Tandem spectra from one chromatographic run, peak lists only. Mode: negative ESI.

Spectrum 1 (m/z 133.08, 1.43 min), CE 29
# large [over 20%]
132.96
# small [up to 20%]
114.89

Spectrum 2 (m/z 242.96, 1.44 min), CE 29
# large [over 20%]
170.89,162.86
# small [up to 20%]
96.73

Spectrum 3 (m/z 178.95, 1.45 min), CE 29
# large [over 20%]
133.07,134.77,160.93,142.86,118.93,88.77
# small [up to 20%]
148.87,130.92,112.83,116.89,106.86,178.89

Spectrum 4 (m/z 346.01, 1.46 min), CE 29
# large [over 20%]
210.86

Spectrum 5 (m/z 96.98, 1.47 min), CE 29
# large [over 20%]
96.66
# small [up to 20%]
52.65

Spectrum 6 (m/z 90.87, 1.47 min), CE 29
# large [over 20%]
90.89
# small [up to 20%]
89.89

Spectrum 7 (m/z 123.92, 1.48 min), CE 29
# large [over 20%]
61.68,79.67,123.83
# small [up to 20%]
104.88,78.89

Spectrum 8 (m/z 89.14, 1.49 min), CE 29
# large [over 20%]
88.79
# small [up to 20%]
87.86

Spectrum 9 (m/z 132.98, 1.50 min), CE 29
# large [over 20%]
132.95
# small [up to 20%]
114.84

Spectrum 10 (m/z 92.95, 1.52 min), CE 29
# large [over 20%]
92.80
# small [up to 20%]
72.95,74.02,91.10,61.02

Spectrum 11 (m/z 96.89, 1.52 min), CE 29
# large [over 20%]
96.71
# small [up to 20%]
52.74

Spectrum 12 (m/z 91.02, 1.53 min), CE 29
# large [over 20%]
90.77
# small [up to 20%]
58.90,59.96

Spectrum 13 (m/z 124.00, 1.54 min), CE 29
# large [over 20%]
61.80,79.60,123.75
# small [up to 20%]
104.96,103.81

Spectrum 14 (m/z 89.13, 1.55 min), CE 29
# large [over 20%]
88.70
# small [up to 20%]
87.95

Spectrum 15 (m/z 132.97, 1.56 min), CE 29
# large [over 20%]
132.86
# small [up to 20%]
114.86

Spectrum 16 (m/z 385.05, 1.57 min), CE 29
# large [over 20%]
223.03

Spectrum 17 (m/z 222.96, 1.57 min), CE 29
# large [over 20%]
208.02,178.87
# small [up to 20%]
163.96,208.94,180.02

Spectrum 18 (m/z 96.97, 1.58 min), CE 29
# large [over 20%]
96.63
# small [up to 20%]
52.61

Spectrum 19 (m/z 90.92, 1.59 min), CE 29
# large [over 20%]
90.67
# small [up to 20%]
75.96,76.90

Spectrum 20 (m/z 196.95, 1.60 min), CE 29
# large [over 20%]
61.76

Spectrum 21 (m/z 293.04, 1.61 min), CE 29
# large [over 20%]
130.99
# small [up to 20%]
100.74,112.88,118.93,131.94,172.91

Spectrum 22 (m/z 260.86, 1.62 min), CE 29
# large [over 20%]
216.99,174.99

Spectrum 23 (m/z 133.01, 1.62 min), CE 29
# large [over 20%]
132.85
# small [up to 20%]
114.86

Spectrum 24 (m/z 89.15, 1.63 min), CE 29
# large [over 20%]
88.76

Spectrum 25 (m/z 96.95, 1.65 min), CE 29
# large [over 20%]
96.71
# small [up to 20%]
52.76

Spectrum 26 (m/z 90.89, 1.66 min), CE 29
# large [over 20%]
90.89
# small [up to 20%]
89.94

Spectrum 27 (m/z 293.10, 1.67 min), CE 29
# large [over 20%]
130.80
# small [up to 20%]
112.97,172.95,131.90,100.79

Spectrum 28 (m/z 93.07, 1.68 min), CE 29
# large [over 20%]
92.77
# small [up to 20%]
61.96

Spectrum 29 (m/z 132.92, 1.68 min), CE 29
# large [over 20%]
132.87
# small [up to 20%]
114.90

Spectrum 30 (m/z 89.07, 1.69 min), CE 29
# large [over 20%]
88.83
# small [up to 20%]
74.85,75.90

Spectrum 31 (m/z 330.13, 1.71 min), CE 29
# large [over 20%]
312.11
# small [up to 20%]
313.13

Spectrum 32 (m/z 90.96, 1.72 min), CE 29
# large [over 20%]
90.74
# small [up to 20%]
70.94,59.03,73.01,59.90

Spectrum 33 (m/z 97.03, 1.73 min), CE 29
# large [over 20%]
96.66
# small [up to 20%]
52.74

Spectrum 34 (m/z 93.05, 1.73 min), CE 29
# large [over 20%]
92.74
# small [up to 20%]
73.96,60.89

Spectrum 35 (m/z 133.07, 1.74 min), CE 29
# large [over 20%]
132.88

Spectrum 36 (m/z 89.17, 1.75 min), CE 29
# large [over 20%]
74.88
# small [up to 20%]
77.03

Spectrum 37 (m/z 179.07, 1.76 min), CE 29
# large [over 20%]
133.95,160.86
# small [up to 20%]
134.82,133.03,142.93,88.77,118.80

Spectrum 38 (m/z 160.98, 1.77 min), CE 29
# large [over 20%]
116.88,130.94,132.64,100.82
# small [up to 20%]
112.86,72.63,161.17,96.80,88.90,143.08,142.29,58.74,84.73,82.75

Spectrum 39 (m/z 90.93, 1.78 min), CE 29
# large [over 20%]
90.70
# small [up to 20%]
76.88,70.90

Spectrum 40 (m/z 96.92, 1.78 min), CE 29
# large [over 20%]
96.83
# small [up to 20%]
52.78

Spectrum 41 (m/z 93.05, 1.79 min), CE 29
# large [over 20%]
92.75
# small [up to 20%]
72.90,73.91,74.94,59.92

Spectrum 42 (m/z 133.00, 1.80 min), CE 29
# large [over 20%]
132.91
# small [up to 20%]
114.95

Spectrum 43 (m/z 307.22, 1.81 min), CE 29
# large [over 20%]
118.79,145.04,112.87,289.17,100.81,143.03,126.92,130.95,148.86,290.29
# small [up to 20%]
160.80,292.34,263.21,94.82

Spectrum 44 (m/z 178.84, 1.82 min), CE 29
# large [over 20%]
160.83,142.86,132.94,88.66,118.88,134.91
# small [up to 20%]
130.78,134.24,112.78,106.43,148.71,158.95,86.70

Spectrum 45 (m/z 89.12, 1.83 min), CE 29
# large [over 20%]
77.89

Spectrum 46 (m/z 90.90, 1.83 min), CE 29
# large [over 20%]
90.70
# small [up to 20%]
71.89,77.01,75.92,61.02

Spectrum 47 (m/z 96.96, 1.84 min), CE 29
# large [over 20%]
96.70
# small [up to 20%]
52.73

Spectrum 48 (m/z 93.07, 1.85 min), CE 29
# large [over 20%]
92.77
# small [up to 20%]
72.96,89.93

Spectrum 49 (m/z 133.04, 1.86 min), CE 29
# large [over 20%]
132.86
# small [up to 20%]
115.00

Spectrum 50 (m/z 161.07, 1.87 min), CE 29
# large [over 20%]
116.71,130.86
# small [up to 20%]
100.80,132.72,142.86,72.78,112.79,96.88,88.72,114.39,161.04,58.70,84.84

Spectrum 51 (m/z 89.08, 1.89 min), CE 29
# large [over 20%]
88.88
# small [up to 20%]
70.71,74.85

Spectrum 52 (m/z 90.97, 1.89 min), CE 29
# large [over 20%]
90.75
# small [up to 20%]
76.90,70.89,75.89

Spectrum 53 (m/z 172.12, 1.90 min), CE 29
# large [over 20%]
153.92,172.05,152.93

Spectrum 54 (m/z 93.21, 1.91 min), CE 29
# large [over 20%]
92.77

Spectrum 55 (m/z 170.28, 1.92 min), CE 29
# large [over 20%]
153.02,152.10,170.00
# small [up to 20%]
153.94,71.85

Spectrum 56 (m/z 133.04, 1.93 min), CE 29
# large [over 20%]
132.90
# small [up to 20%]
114.73

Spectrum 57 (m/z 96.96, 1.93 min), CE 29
# large [over 20%]
96.65
# small [up to 20%]
52.65

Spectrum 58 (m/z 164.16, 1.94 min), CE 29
# large [over 20%]
146.84,163.94

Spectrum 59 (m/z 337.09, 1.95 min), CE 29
# large [over 20%]
190.87
# small [up to 20%]
162.94

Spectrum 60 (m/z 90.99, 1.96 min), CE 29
# large [over 20%]
90.80
# small [up to 20%]
88.95,72.91,58.91,71.97,74.97

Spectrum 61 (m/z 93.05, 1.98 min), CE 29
# large [over 20%]
92.69
# small [up to 20%]
71.92

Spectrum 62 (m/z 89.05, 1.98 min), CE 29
# large [over 20%]
88.75
# small [up to 20%]
74.73

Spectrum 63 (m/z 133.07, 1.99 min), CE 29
# large [over 20%]
132.91
# small [up to 20%]
114.77

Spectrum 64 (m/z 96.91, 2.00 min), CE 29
# large [over 20%]
96.57
# small [up to 20%]
52.73

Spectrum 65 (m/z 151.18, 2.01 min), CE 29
# large [over 20%]
150.93,132.96
# small [up to 20%]
121.74,132.08,118.83,99.81,88.81,100.88,98.76,135.80,130.80,106.97,107.95,73.05

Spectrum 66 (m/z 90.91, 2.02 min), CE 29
# large [over 20%]
90.67
# small [up to 20%]
88.90,70.90

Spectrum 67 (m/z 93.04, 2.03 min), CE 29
# large [over 20%]
92.72
# small [up to 20%]
65.04

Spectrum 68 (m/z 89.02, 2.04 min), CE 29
# large [over 20%]
88.77
# small [up to 20%]
58.90,76.95

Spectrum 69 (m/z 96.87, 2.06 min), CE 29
# large [over 20%]
96.69
# small [up to 20%]
52.76

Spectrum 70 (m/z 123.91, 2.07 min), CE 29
# large [over 20%]
61.73,79.63,123.82,104.93
# small [up to 20%]
103.89,94.81,92.85,90.86

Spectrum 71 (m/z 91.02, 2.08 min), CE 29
# large [over 20%]
90.75
# small [up to 20%]
71.90,59.94,73.02

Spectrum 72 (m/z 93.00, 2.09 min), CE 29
# large [over 20%]
92.80
# small [up to 20%]
71.89

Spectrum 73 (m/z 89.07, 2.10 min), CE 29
# large [over 20%]
88.78
# small [up to 20%]
74.70

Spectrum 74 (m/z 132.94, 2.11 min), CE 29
# large [over 20%]
132.97
# small [up to 20%]
114.86

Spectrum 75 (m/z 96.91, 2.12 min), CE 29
# large [over 20%]
96.66
# small [up to 20%]
52.69

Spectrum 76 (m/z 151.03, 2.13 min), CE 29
# large [over 20%]
150.85,133.01
# small [up to 20%]
118.85,99.73,121.88,130.90,131.80,135.89,88.53,106.88,100.91,98.79,120.90,92.73

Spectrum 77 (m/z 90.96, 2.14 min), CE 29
# large [over 20%]
90.72
# small [up to 20%]
70.94,75.90,72.94,75.03,71.91

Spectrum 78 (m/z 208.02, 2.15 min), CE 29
# large [over 20%]
163.95
# small [up to 20%]
119.99,120.96,145.90,190.02,119.11,145.05

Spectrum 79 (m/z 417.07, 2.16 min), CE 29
# large [over 20%]
208.10

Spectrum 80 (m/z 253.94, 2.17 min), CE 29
# large [over 20%]
208.11
# small [up to 20%]
207.01

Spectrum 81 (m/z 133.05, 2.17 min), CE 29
# large [over 20%]
132.90
# small [up to 20%]
114.93

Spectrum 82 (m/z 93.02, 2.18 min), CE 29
# large [over 20%]
92.71
# small [up to 20%]
73.90,60.93

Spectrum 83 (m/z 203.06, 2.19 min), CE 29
# large [over 20%]
158.94,115.88
# small [up to 20%]
141.94,185.85,160.09

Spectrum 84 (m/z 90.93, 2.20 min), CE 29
# large [over 20%]
90.84
# small [up to 20%]
60.90,75.95

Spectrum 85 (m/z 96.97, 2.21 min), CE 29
# large [over 20%]
96.67
# small [up to 20%]
52.52

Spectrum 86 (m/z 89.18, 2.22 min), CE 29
# large [over 20%]
88.81
# small [up to 20%]
87.91

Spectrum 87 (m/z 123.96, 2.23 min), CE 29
# large [over 20%]
61.66,79.43,123.89
# small [up to 20%]
104.99,103.78,91.60,93.02

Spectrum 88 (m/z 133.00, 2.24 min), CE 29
# large [over 20%]
132.92
# small [up to 20%]
114.84,88.90

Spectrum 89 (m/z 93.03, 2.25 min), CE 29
# large [over 20%]
92.70
# small [up to 20%]
72.88

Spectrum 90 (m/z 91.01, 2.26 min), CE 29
# large [over 20%]
90.65

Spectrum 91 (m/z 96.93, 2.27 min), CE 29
# large [over 20%]
96.61
# small [up to 20%]
52.76

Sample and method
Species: Nicotiana tabacum
Preparation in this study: Lyophilized leaf (6 mg) extracted in methanol with recovery standards on a MicroLab STAR system; split for LC and GC. LC-MS on Thermo LTQ in positive and negative ion modes.
Method: LC-MS negative ion mode, Thermo LTQ
Strain: White Burley
Material: leaf
Project: M-CMV infected Nicotiana tabacum
Repository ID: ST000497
